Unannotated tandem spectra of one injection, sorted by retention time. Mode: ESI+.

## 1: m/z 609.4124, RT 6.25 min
50-100%	609.4115
5-20%	313.1675, 335.2098, 607.3922, 425.2998, 207.0820, 319.2133
0-5%	331.1785, 333.1924, 606.3837, 591.4009, 327.2146, 315.1840, 317.1988, 314.1742, 336.2140, 426.3032, 299.1898, 592.4030, 497.2858, 208.0858, 593.4221, 289.1766, 293.1976, 328.2186, 291.1843, 316.1883, 261.1749

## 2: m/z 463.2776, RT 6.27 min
50-100%	463.2771
20-50%	355.2154
5-20%	356.2185
0-5%	131.0239, 373.2272

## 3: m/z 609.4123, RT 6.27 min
50-100%	609.4113, 607.3961
20-50%	331.1782, 207.0821
5-20%	423.2805, 313.1665, 425.2963, 335.2092, 299.1867, 327.2182, 333.1935, 332.1819, 319.2147
0-5%	317.1974, 424.2842, 314.1735, 315.1826, 591.4009, 606.3851, 208.0858, 426.2990, 593.4151, 589.3896

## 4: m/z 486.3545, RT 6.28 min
50-100%	315.2220
20-50%	149.1117, 140.0465
5-20%	316.2233, 483.2996, 219.1942, 245.1391, 484.3414, 191.0891, 109.0412, 145.0782, 231.1206, 185.1152, 486.3571, 141.0487, 447.2910, 227.1302, 107.0610, 484.3030, 175.0935, 95.0585, 219.1234, 111.0569, 207.0772, 125.1089, 157.0427, 177.0667, 199.1301

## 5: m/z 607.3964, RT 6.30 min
50-100%	607.3956
20-50%	331.1782, 207.0825, 423.2805
5-20%	299.1870, 332.1823, 424.2838
0-5%	208.0856, 313.1667, 300.1891, 589.3848, 307.1794, 289.1693, 317.1977

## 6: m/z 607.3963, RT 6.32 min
50-100%	607.3950, 331.1779
20-50%	207.0827
5-20%	299.1870, 423.2772, 313.1659, 317.1993, 332.1827, 605.3757, 300.1929, 604.3721, 307.1772, 335.2128
0-5%	328.1513, 329.1620, 327.1435, 424.2839, 333.1887, 318.2034, 289.1701, 325.1919, 149.0760, 208.0876, 315.1813, 293.1980, 314.1690, 589.3887, 131.0611

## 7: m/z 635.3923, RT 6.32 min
50-100%	635.3917
20-50%	347.1719
5-20%	361.1896, 348.1792, 313.1665, 345.1938
0-5%	633.4691, 362.1948, 633.3732, 221.1000, 314.1699, 327.1472, 359.1758, 565.3514, 305.1608, 315.1794, 346.1976, 329.1568, 632.4870, 145.0818, 539.4263, 307.1747, 335.2082, 437.2643

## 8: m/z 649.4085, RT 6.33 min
50-100%	343.1784, 649.4078, 373.1905
5-20%	344.1817, 374.1928, 646.4747, 299.1864
0-5%	345.1876, 647.4460

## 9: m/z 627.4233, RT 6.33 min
50-100%	347.1734
20-50%	627.4221, 624.0292, 348.1747, 625.4086
5-20%	331.1781, 624.4348, 332.1811, 333.1951, 305.1688, 317.1943, 149.1135, 95.0595, 303.1471, 319.2137, 91.0286, 625.0389
0-5%	189.0731, 291.1823, 321.1657, 349.1840, 97.0376, 107.0614, 163.0898, 207.0812, 149.0751, 320.2204, 529.3958

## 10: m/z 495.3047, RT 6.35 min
50-100%	495.3042
20-50%	355.2155
5-20%	356.2186
0-5%	373.2254

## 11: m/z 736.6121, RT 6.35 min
50-100%	736.6105
20-50%	474.3760
5-20%	381.2901, 498.3766, 236.1355, 475.3784, 456.3649
0-5%	499.3770, 599.5053, 734.5909, 480.3625, 382.2938, 184.0558, 144.0793, 457.3650, 500.3769, 597.4839, 482.3846, 495.2974, 476.3827, 521.4191, 135.0927

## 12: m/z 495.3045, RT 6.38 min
50-100%	495.3054
20-50%	355.2157
5-20%	356.2209
0-5%	381.2649, 493.3412, 463.2736, 137.0752

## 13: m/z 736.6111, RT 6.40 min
50-100%	736.6116
20-50%	474.3742
5-20%	467.3708, 521.4145, 236.1330, 498.3751, 475.3789, 456.3671, 589.4823
0-5%	184.0543, 313.2677, 499.3853, 522.4191, 468.3741, 480.3642, 590.4881, 734.6032, 507.4000, 277.2045, 599.5024, 733.5276, 239.2254, 154.9898, 162.0925, 482.3816, 457.3685, 476.3824, 500.3904

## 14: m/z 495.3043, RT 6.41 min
50-100%	495.3046, 355.2162
5-20%	356.2195
0-5%	373.2221

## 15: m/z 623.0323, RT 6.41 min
50-100%	623.0306, 540.0043
20-50%	477.9859, 558.0137
5-20%	475.9888, 393.9622, 331.9442, 455.9844, 541.0076, 413.9712, 415.9672, 351.9524, 345.1595, 289.9319, 621.4022, 347.1737, 457.9752
0-5%	559.0150

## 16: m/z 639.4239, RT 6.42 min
50-100%	359.1366, 636.3972
20-50%	637.4052, 317.1935, 273.1731, 331.1813, 363.1732, 360.1748
5-20%	363.1976, 207.0821, 341.1279, 349.2274, 133.0714, 227.1089, 361.1659, 177.1106, 607.3632, 221.0973, 155.0860, 330.1670, 346.1671, 497.4787, 347.2164, 150.0882, 341.1721, 347.1686, 335.2038, 345.1906

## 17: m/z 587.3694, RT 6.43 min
50-100%	311.1510, 587.3688
20-50%	299.1860
5-20%	312.1533, 557.3577, 300.1904, 558.3634
0-5%	329.1624, 289.1664

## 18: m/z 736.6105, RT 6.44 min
50-100%	736.6102
20-50%	474.3736, 467.3691
5-20%	521.4193, 236.1351, 498.3757, 475.3778, 589.4807, 468.3721, 456.3646, 499.3773, 507.4019
0-5%	480.3636, 734.5869, 522.4200, 313.2604, 599.5025, 154.9888, 590.4855, 500.3885, 184.0559, 277.2035, 469.3728, 151.0881, 393.2319, 109.0791, 314.2642, 239.2228

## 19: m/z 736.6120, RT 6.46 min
50-100%	736.6117
20-50%	474.3748
5-20%	498.3770, 475.3780, 236.1339, 521.4165, 467.3696, 456.3657, 589.4836
0-5%	500.3828, 499.3782, 522.4246, 480.3646, 599.5029, 507.3961, 184.0536, 734.6032, 239.2233, 313.2638, 468.3731, 476.3778, 457.3618, 144.0822, 277.2062, 590.4886, 393.2292, 237.1392, 481.3633

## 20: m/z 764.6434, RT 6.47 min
50-100%	764.6415, 762.6268
20-50%	502.4072, 498.3769
5-20%	500.3913, 184.0541, 761.6151, 503.4114, 236.1353, 499.3768, 547.4327, 493.3853, 576.5069, 480.3610, 484.3924, 615.4958
0-5%	491.3701, 548.4404, 501.3997, 481.3706, 95.0599, 577.5151, 277.2021, 494.3876, 144.0820, 482.3746, 162.0925, 533.4115

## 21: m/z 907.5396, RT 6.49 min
50-100%	907.5384
20-50%	603.3659, 631.3242
5-20%	327.1486, 632.3268, 604.3704
0-5%	328.1462, 633.3383, 605.3641, 877.5171, 286.9748, 905.5196, 889.5352, 599.4800, 347.1750, 905.5973, 619.3504, 184.0565, 161.1108, 628.3599, 575.4946, 602.3083, 615.3909, 123.0160, 573.3566, 131.0630, 649.3389, 585.3503

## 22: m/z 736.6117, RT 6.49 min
50-100%	736.6113
20-50%	474.3756
5-20%	467.3702, 475.3784, 498.3776, 236.1354, 589.4838, 456.3662, 184.0536, 468.3729
0-5%	480.3622, 521.4150, 499.3813, 500.3882, 734.5936, 599.4947, 144.0797, 277.2057, 481.3730, 313.2641, 734.5407, 237.1380, 457.3734, 590.4733, 476.3823, 162.0945, 309.0970, 173.0962

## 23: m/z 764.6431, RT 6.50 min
50-100%	764.6428
20-50%	762.6283, 502.4066, 498.3762
5-20%	493.3852, 500.3907, 236.1344, 184.0546, 615.4968, 761.6111, 547.4302, 499.3786, 503.4106, 494.3887, 576.5061
0-5%	480.3633, 616.5015, 577.5171, 265.2409, 491.3704, 548.4375, 144.0813, 501.3906, 481.3696, 109.0755, 533.4180, 154.9893, 484.3950

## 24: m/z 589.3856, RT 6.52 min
50-100%	589.3859, 313.1679
5-20%	314.1692, 491.3665, 331.1807, 315.1820, 109.0764, 291.1816, 587.3694, 95.0594, 495.4010, 287.1534, 273.1720, 173.0980, 587.4285, 319.2186
0-5%	145.0818, 193.1031, 587.5450, 492.3720, 586.4207, 277.2038, 299.1896, 149.0747, 159.0960, 179.1269, 186.0803, 310.3002

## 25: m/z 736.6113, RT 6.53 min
50-100%	736.6115
20-50%	474.3740, 467.3669
5-20%	475.3805, 236.1345, 498.3746, 456.3641, 589.4844, 500.3906, 468.3672
0-5%	499.3761, 184.0533, 480.3597, 599.5016, 734.5901, 301.1335, 277.2038, 144.0815, 237.1399, 457.3718, 109.0804, 734.4922, 482.3781, 162.0927, 476.3801, 229.1285, 307.1787, 521.4225

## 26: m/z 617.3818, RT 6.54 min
50-100%	617.3804
20-50%	341.1632
5-20%	615.4565
0-5%	540.0019, 342.1664, 614.4454, 335.2085, 319.2130, 587.3719, 359.1743, 313.1646, 558.0168, 477.9825, 475.9894, 317.1987, 455.9843, 299.1855, 393.9664, 331.9444, 131.0632, 415.9685, 413.9664

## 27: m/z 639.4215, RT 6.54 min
50-100%	361.1900
20-50%	347.1742, 362.1938
5-20%	639.4213
0-5%	348.1771

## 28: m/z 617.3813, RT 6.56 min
50-100%	617.3804
20-50%	341.1633
5-20%	615.4285, 540.0045, 614.4488, 477.9845, 342.1671
0-5%	475.9905, 558.0161, 335.2074, 455.9821, 393.9622, 587.3683, 313.1693, 319.2153, 293.2020, 299.1878, 359.1725, 336.2103, 337.2220, 320.2180, 588.3763, 413.9743, 117.0489, 331.9416, 415.9697, 317.1974, 121.0411

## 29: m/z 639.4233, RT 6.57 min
50-100%	361.1899, 347.1735
20-50%	362.1936
5-20%	639.4241, 348.1786, 359.1765
0-5%	363.1969

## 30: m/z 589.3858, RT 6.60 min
50-100%	589.3850
20-50%	313.1669
5-20%	315.1839, 314.1715
0-5%	287.1527, 291.1868, 587.4235, 587.3898, 317.2008, 131.0651, 289.1666, 145.0813, 299.1838, 491.3717, 279.2200, 587.5554, 159.0591

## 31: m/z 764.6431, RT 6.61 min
50-100%	764.6428
20-50%	762.6263, 502.4071
5-20%	498.3750, 184.0545, 236.1346, 500.3910, 503.4120, 761.6086, 499.3802, 674.5450
0-5%	185.0576, 480.3639, 484.3956, 493.3843, 186.0609, 501.3973, 576.5055, 482.3824, 504.4159, 673.5331, 162.0936, 575.4941, 617.4423, 95.0593, 485.3979, 144.0810

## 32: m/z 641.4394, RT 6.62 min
50-100%	641.4391
5-20%	361.1900, 347.1727
0-5%	639.4235, 359.1390, 335.2077, 362.1937, 331.1777, 359.1723, 313.1657, 341.1251, 345.1975, 323.1780, 221.1040, 265.1317, 319.2150, 349.2280, 638.4146, 360.1779, 348.1809, 342.2001, 351.2452, 287.1492, 360.1403, 444.3100, 363.1821, 305.2074, 639.2782

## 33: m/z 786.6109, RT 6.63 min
50-100%	184.0551
5-20%	786.6166, 699.5562, 185.0584
0-5%	700.5601, 697.5406, 784.6043

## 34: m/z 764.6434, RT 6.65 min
50-100%	764.6436
20-50%	762.6275, 502.4072, 184.0554
5-20%	498.3779, 236.1353, 503.4099, 500.3892, 185.0593, 186.0594
0-5%	499.3794, 484.3961, 480.3672, 761.5979, 576.5031, 501.3963, 577.5139, 482.3759, 481.3820, 162.0918, 493.3853, 485.4051, 578.5121, 491.3732, 575.4940, 144.0814

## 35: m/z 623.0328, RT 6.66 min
50-100%	623.0311, 540.0051
20-50%	477.9845, 558.0156, 327.1463
5-20%	393.9649, 455.9862, 345.1562, 305.1635, 331.9467, 413.9704, 475.9921, 621.4131, 415.9661, 541.0061, 221.0989, 289.9305, 351.9502, 353.9449, 287.9389
0-5%	478.9915, 395.9572, 306.1649, 620.4146, 347.1766, 291.9268, 457.9780, 345.1902

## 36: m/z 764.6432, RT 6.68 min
50-100%	764.6423
20-50%	184.0549, 502.4072, 762.6266
5-20%	498.3750, 236.1339, 185.0578, 500.3896, 503.4110, 186.0594, 499.3777, 480.3625
0-5%	484.3974, 576.5078, 134.0386, 761.5933, 481.3661, 504.4127, 482.3870, 501.3952, 162.0920, 762.5476, 577.5151, 124.9790, 237.1364, 339.2812, 625.5170, 493.3823

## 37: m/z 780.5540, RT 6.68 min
50-100%	184.0549
5-20%	780.5557, 146.9600, 597.4835, 721.4780, 598.4886, 575.5065, 599.4999
0-5%	722.4905

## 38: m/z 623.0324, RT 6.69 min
50-100%	623.0319, 540.0036, 621.4136
20-50%	221.0984, 477.9847, 345.1926, 558.0189, 327.1455
5-20%	475.9867, 455.9807, 305.1627, 413.9715, 423.2834, 415.9675, 541.0023, 331.9456, 299.1867, 345.1581, 393.9630, 351.9520, 559.0164
0-5%	424.2855, 349.2254, 346.1957, 311.9442, 269.9212

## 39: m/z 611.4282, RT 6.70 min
50-100%	611.4283
20-50%	331.1776, 207.0823
5-20%	427.3110, 332.1823
0-5%	428.3142, 208.0862, 303.2209, 313.1672, 333.1893, 593.4204, 147.0566, 319.2124, 594.4213, 317.1982

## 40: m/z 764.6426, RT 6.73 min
50-100%	764.6422
20-50%	502.4082, 184.0548, 762.6285
5-20%	498.3754, 236.1356, 503.4103, 185.0580, 186.0594, 500.3931, 480.3662, 499.3789
0-5%	761.6023, 484.3962, 144.0798, 576.5029, 577.5109, 762.5500, 508.4699, 237.1388, 504.4157, 120.9437, 761.5259, 501.3901, 481.3721, 187.0610, 353.2180, 250.2404

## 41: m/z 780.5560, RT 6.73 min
50-100%	184.0551
5-20%	146.9605, 780.5545, 597.4854, 721.4810, 575.5018, 722.4828
0-5%	598.4922, 185.0581, 599.5035

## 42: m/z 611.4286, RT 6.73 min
50-100%	611.4283, 319.2150
20-50%	317.1980, 333.1929, 609.4131, 359.1392, 293.2004
5-20%	335.2098, 331.1801, 329.1621, 320.2211, 609.3425, 315.1850, 207.0830, 291.1807, 303.2172, 321.2343, 347.1747, 318.1971, 427.3110, 295.2172, 316.1854, 301.1351, 608.4817, 305.1622, 513.3567, 143.0655, 187.0965

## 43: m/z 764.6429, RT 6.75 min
50-100%	764.6425
20-50%	502.4079, 184.0548, 762.6287
5-20%	498.3760, 236.1340, 503.4098, 185.0590, 499.3802, 186.0596, 500.3874
0-5%	480.3664, 484.3980, 761.5892, 577.5140, 144.0821, 576.5022, 504.4087, 481.3684, 501.3981, 482.3793, 490.4637, 237.1393, 353.2225, 485.4040, 163.9896, 508.4687, 250.2372

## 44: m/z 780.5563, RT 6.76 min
50-100%	184.0551
5-20%	780.5529, 146.9609, 597.4847, 721.4775
0-5%	575.5031, 598.4875, 722.4852, 185.0577

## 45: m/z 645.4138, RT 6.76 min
50-100%	645.4127
5-20%	313.1666, 642.4052, 360.1410
0-5%	643.4193, 369.1953, 359.1373, 371.2080, 341.1249, 342.1302, 314.1700, 333.2365, 355.2175, 643.5223, 361.1507, 347.2115, 334.2355, 315.1817, 273.1716, 335.2109, 105.0457, 625.4487, 349.2254, 641.4175, 347.1759, 277.2002, 348.1782

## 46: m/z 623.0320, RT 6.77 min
50-100%	623.0324, 540.0032
20-50%	273.1735, 477.9839, 558.0137
5-20%	393.9647, 349.2268, 475.9897, 455.9833, 413.9720, 541.0071, 331.9435, 277.2032, 274.1769, 351.9511, 347.2121, 145.0796, 161.0745, 305.1648, 415.9680, 529.3431
0-5%	457.9771, 289.9318, 395.9513, 333.2328, 245.1754, 287.9366, 173.1112

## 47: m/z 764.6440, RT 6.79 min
50-100%	764.6431
20-50%	502.4077, 184.0553
5-20%	762.6249, 498.3758, 236.1342, 503.4125, 185.0582, 186.0606, 500.3933
0-5%	499.3792, 576.5098, 480.3667, 761.5831, 484.3989, 577.5135, 144.0808, 504.4149, 250.2422, 501.3986, 162.0950, 482.3816, 337.2633, 508.4741, 485.4055, 237.1379, 761.4840, 481.3717

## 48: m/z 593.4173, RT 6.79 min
50-100%	593.4164, 317.1985
20-50%	313.1680, 315.1831
5-20%	591.4025, 318.2007, 314.1700, 311.1507
0-5%	299.1886, 316.1887, 319.2142, 312.1535, 119.0616, 590.3909

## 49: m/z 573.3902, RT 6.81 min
50-100%	297.1711, 299.1858
20-50%	298.1732
5-20%	573.3890, 300.1902
0-5%	105.0448

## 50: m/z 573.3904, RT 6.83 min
50-100%	297.1709, 299.1850
5-20%	298.1729, 300.1897, 573.3879, 105.0452
0-5%	291.1825, 147.0946, 119.0614, 95.0594

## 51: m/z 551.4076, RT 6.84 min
50-100%	551.4062
20-50%	197.1143, 183.0980, 367.2576, 171.0968
5-20%	225.1512, 369.2710, 157.0791, 145.0789, 211.1274, 223.1275, 151.0917, 251.1632, 185.1138, 368.2664, 119.0622, 195.0982, 169.0817, 133.0797, 237.1524, 533.3943, 199.1335, 381.2719, 173.1117, 339.2223, 159.0949, 81.0415, 143.0633

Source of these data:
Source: Cantharellus californicus
Instrument: impact HD
Sample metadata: setting: wild collected, mushroom festival, rural; material: mushroom fruiting body tissue; extract: methanol
Title: Mount Pisgah Mushrooms 2019 Samples
MassIVE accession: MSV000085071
